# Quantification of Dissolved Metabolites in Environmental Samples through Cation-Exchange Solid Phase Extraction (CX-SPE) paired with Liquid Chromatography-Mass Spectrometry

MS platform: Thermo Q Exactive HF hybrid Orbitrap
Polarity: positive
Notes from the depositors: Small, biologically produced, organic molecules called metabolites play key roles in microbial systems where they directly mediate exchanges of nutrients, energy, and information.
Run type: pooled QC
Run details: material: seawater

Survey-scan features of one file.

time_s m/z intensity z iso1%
323 111.081 2.0e4 - -
323 172.884 1.8e4 - -
323 94.053 1.8e4 - -
324 172.097 2.1e4 - -
324 318.155 2.0e4 - -
325 396.395 9.1e4 - -
325 407.050 3.5e4 - -
325 209.129 2.5e4 - -
325 388.197 2.3e4 - -
325 352.321 2.3e4 - -
325 143.118 2.0e4 - -
325 113.060 2.0e4 - -
325 405.036 2.0e4 - -
325 411.261 1.8e4 - -
325 286.202 1.8e4 - -
325 354.337 4.3e4 - -
325 281.150 2.4e4 - -
325 520.355 2.2e4 - -
325 114.055 1.7e4 - -
325 424.140 1.7e4 - -
326 217.107 2.4e4 - -
326 127.062 1.9e4 - -
327 209.154 3.6e4 - -
327 190.098 1.6e4 - -
328 114.067 1.3e5 - -
328 382.110 3.8e4 - -
328 318.170 3.7e4 - -
328 137.071 2.7e4 - -
328 148.112 2.2e4 - -
328 243.134 1.7e4 - -
329 288.144 2.9e4 - -
329 318.300 2.5e4 - -
329 294.134 2.3e4 - -
329 321.051 2.1e4 - -
329 406.057 1.8e4 - -
329 193.159 1.7e4 - -
329 141.102 1.6e4 - -
330 272.144 5.5e4 - -
330 700.098 4.2e4 - -
330 620.943 2.7e4 - -
331 277.199 5.3e4 - -
331 198.113 2.6e4 - -
331 279.159 2.3e4 - -
331 280.170 1.8e4 - -
332 243.150 4.6e4 - -
332 189.020 2.4e4 - -
332 421.234 2.3e4 - -
332 168.113 2.1e4 - -
332 164.107 2.1e4 - -
332 340.348 2.0e4 - -
333 136.994 1.3e5 - -
333 192.945 9.6e4 - -
333 489.010 9.0e4 - -
333 615.121 8.5e4 - -
333 353.207 4.3e4 - -
333 297.160 4.2e4 - -
333 126.078 3.6e4 - -
333 383.400 2.6e4 - -
333 244.064 2.0e4 - -
333 222.113 2.0e4 - -
333 252.940 1.9e4 - -
334 223.977 8.3e4 - -
334 492.324 6.6e4 1 30
334 118.117 4.8e4 - -
334 335.029 4.3e4 - -
334 257.165 3.5e4 - -
334 345.181 3.1e4 - -
334 97.065 3.0e4 - -
334 340.123 2.7e4 - -
334 111.081 2.7e4 - -
334 224.092 2.6e4 - -
334 244.264 2.1e4 - -
334 484.058 1.8e4 - -
334 406.223 1.8e4 - -
335 420.006 3.8e4 - -
335 112.062 2.7e4 - -
335 251.985 2.6e4 - -
335 103.956 2.5e4 - -
335 227.184 2.4e4 - -
335 241.003 2.3e4 - -
335 504.984 2.2e4 - -
335 297.192 2.0e4 - -
335 439.211 1.9e4 - -
335 275.104 1.9e4 - -
335 210.185 1.8e4 - -
336 105.045 1.3e5 - -
336 365.207 1.2e5 - -
336 123.941 4.5e4 - -
336 237.087 4.1e4 - -
336 258.156 2.9e4 - -
336 195.088 2.8e4 - -
336 412.992 2.7e4 - -
336 785.075 2.7e4 - -
336 509.576 2.6e4 - -
336 251.055 2.5e4 - -
336 416.215 2.3e4 - -
336 273.147 2.2e4 - -
336 140.107 2.1e4 - -
337 251.991 8.0e4 - -
337 144.077 7.2e4 - -
